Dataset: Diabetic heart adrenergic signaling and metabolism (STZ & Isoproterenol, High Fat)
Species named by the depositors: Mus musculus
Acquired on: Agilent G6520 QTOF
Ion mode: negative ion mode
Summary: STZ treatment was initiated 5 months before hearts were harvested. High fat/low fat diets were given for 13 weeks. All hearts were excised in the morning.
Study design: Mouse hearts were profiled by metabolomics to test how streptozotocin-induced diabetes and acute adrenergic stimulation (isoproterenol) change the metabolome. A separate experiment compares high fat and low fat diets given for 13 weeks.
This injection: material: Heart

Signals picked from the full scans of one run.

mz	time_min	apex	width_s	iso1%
473.255	14.30	1.6e3	11	-
517.252	14.30	1.3e3	4	-
432.244	14.30	1.3e3	67	-
673.330	14.30	1.3e3	105	-
174.944	14.31	2.3e3	143	-
443.111	14.31	1.4e3	30	-
444.220	14.35	1.3e3	23	-
463.260	14.38	1.9e3	7	-
490.268	14.45	1.3e3	15	-
473.259	14.50	1.7e3	17	-
617.319	14.51	1.6e3	202	-
459.282	14.53	1.3e3	66	-
416.248	14.61	1.5e3	110	-
194.896	14.64	3.4e3	127	-
327.003	14.64	2.0e3	10	-
463.252	14.64	1.9e3	22	-
673.328	14.69	1.4e3	39	-
250.966	14.74	1.7e3	46	-
116.954	14.74	1.4e3	99	-
444.217	14.78	1.3e3	26	-
517.256	14.79	1.4e3	25	-
325.007	14.81	5.3e3	590	-
432.242	14.81	1.3e3	55	-
476.304	14.81	1.3e3	23	-
513.270	14.86	1.5e3	229	-
491.244	14.88	1.4e3	36	-
515.260	14.93	1.8e3	116	44
462.251	15.01	1.6e3	22	-
444.221	15.04	1.6e3	16	-
447.252	15.08	2.8e3	465	-
276.035	15.11	1.3e3	24	-
327.003	15.16	2.3e3	141	-
450.289	15.19	1.4e3	13	-
416.249	15.24	1.5e3	228	-
504.273	15.24	1.4e3	5	-
449.268	15.26	3.1e3	483	-
459.283	15.26	1.3e3	9	-
581.340	15.34	2.5e3	415	-
501.241	15.36	2.0e3	245	-
441.110	15.37	2.1e3	81	-
491.247	15.39	1.3e3	8	-
473.255	15.41	1.7e3	58	-
250.966	15.46	1.6e3	74	-
491.240	15.46	1.5e3	28	-
517.256	15.49	1.4e3	22	-
515.255	15.51	1.6e3	12	-
530.292	15.51	1.3e3	59	-
503.251	15.52	2.6e3	409	-
505.257	15.52	1.4e3	16	-
529.265	15.52	1.3e3	71	-
423.253	15.54	1.5e3	148	26
272.870	15.62	1.4e3	24	-
116.953	15.64	1.5e3	17	-
253.000	15.67	1.3e3	15	-
504.270	15.69	1.3e3	35	-
513.270	15.74	1.5e3	76	-
459.275	15.82	1.3e3	15	-
517.258	15.86	1.4e3	18	-
515.263	15.89	1.7e3	18	-
388.112	15.94	1.6e3	133	-
459.284	15.94	1.3e3	7	-
116.950	15.95	1.3e3	25	-
312.888	15.95	1.3e3	52	-
505.252	15.99	1.3e3	26	-
488.259	16.00	2.5e3	352	-
635.327	16.10	1.7e3	289	-
515.261	16.14	1.8e3	65	44
617.318	16.17	1.4e3	154	-
326.007	16.19	1.3e3	20	-
475.268	16.19	1.3e3	56	-
472.228	16.29	1.3e3	27	-
434.275	16.30	3.1e3	370	-
435.261	16.30	2.2e3	346	-
490.271	16.34	1.3e3	18	-
487.259	16.37	6.5e3	444	-
473.254	16.37	1.9e3	50	-
459.282	16.39	1.3e3	23	-
364.219	16.40	1.5e3	245	-
444.218	16.45	1.8e3	124	-
116.951	16.45	1.8e3	24	-
491.245	16.45	1.6e3	80	-
490.263	16.45	1.5e3	15	-
450.289	16.47	1.5e3	27	-
477.242	16.54	1.3e3	6	-
194.898	16.55	3.0e3	31	-
470.233	16.65	2.0e3	433	-
473.253	16.73	2.0e3	23	-
347.075	16.73	1.5e3	13	-
501.242	16.75	1.9e3	136	-
116.951	16.77	1.3e3	13	-
462.249	16.80	2.0e3	230	-
433.274	16.90	9.2e3	445	-
490.264	16.92	1.5e3	12	-
327.003	16.98	2.0e3	104	-
517.257	17.00	1.3e3	69	-
530.294	17.03	1.5e3	68	-
390.233	17.05	2.1e3	376	-
476.309	17.05	1.9e3	267	-
473.253	17.10	1.8e3	97	-
312.887	17.18	1.5e3	39	-
419.256	17.18	1.3e3	13	-
513.271	17.33	1.3e3	132	-
489.254	17.36	4.1e3	403	-
515.261	17.38	1.6e3	91	45
530.298	17.38	1.4e3	8	-
388.112	17.38	1.3e3	64	-
272.868	17.40	1.6e3	112	-
937.965	17.40	1.4e3	468	-
504.273	17.41	1.3e3	107	-
505.255	17.46	1.4e3	97	-
491.242	17.48	1.5e3	81	-
461.248	17.53	6.2e3	391	-
116.950	17.53	1.4e3	45	-
194.897	17.55	3.0e3	95	-
450.290	17.63	1.6e3	98	-
198.942	17.65	2.1e3	225	-
262.991	17.66	1.3e3	27	-
407.259	17.71	9.7e3	374	-
211.065	17.83	1.4e3	55	-
504.268	17.83	1.3e3	14	-
116.947	17.86	1.4e3	9	-
459.282	17.86	1.3e3	48	-
257.911	17.88	1.4e3	47	-
477.246	17.88	1.3e3	9	-
327.006	17.89	1.6e3	7	-
408.261	17.93	3.1e3	318	-
490.262	17.93	1.5e3	16	-
249.023	17.94	1.4e3	65	-
463.249	17.99	3.0e3	312	-
477.241	18.01	1.4e3	21	-
807.955	18.04	1.7e3	625	-
450.287	18.11	1.4e3	11	-
501.242	18.13	1.4e3	64	-
490.264	18.13	1.3e3	55	-
116.952	18.14	1.5e3	11	-
423.253	18.24	1.7e3	190	-
263.096	18.24	1.3e3	14	-
289.894	18.24	1.3e3	16	-
275.204	18.28	3.4e3	300	-
504.277	18.28	1.3e3	49	-
194.901	18.31	2.7e3	12	-
205.058	18.39	1.6e3	9	-
116.952	18.56	1.4e3	21	-
491.240	18.61	1.3e3	16	-
257.910	18.62	1.6e3	72	-
187.085	18.67	3.0e3	10	-
173.067	18.67	1.6e3	19	-
444.216	18.67	1.3e3	5	-
309.083	18.71	1.3e3	20	-
473.251	18.77	1.5e3	11	-
194.896	18.86	2.9e3	21	-
288.893	18.87	8.3e3	278	-
156.935	18.92	1.7e3	132	-
194.899	18.94	3.3e3	10	-
450.289	18.96	1.3e3	16	-
491.243	18.97	1.3e3	21	-
268.885	18.99	2.4e3	355	-
274.037	18.99	1.5e3	39	-
138.962	19.01	1.3e3	7	-
327.001	19.02	1.3e3	72	-
503.253	19.04	2.0e3	112	-
477.244	19.04	1.3e3	28	-
462.246	19.07	1.5e3	14	-
366.868	19.09	2.2e3	105	-
188.968	19.09	1.4e3	12	-
270.881	19.11	1.3e3	7	-
289.893	19.12	1.5e3	56	-
262.990	19.16	1.5e3	99	-
118.933	19.22	1.4e3	7	-
194.897	19.24	3.9e3	14	-
116.952	19.27	1.5e3	49	-
366.897	19.30	3.3e3	6	26
270.917	19.30	2.2e3	6	-
198.941	19.32	4.4e3	16	-
348.894	19.32	1.4e3	5	-
488.260	19.45	1.7e3	103	-
462.247	19.45	1.7e3	28	-
288.897	19.47	8.4e3	7	-
174.047	19.50	1.4e3	76	-
233.045	19.64	1.3e3	6	-
210.918	19.69	5.9e3	883	-
476.310	19.70	1.3e3	47	-
450.287	19.72	1.7e3	49	-
116.948	19.74	1.3e3	10	-
473.256	19.80	1.5e3	85	-
294.873	19.82	1.4e3	99	-
286.895	19.87	1.9e4	744	-
165.008	19.87	1.6e3	13	-
435.261	19.87	1.6e3	128	-
121.020	19.88	2.0e3	11	-
293.874	19.88	1.9e3	118	-
435.257	19.90	1.6e3	11	31
477.245	19.92	1.3e3	33	-
233.046	19.93	1.3e3	10	-
208.921	19.95	1.3e4	888	-
290.889	20.03	1.4e3	40	-
294.873	20.08	1.5e3	34	-
289.893	20.12	1.8e3	115	-
234.908	20.13	7.1e3	730	-
194.896	20.18	3.4e3	16	-
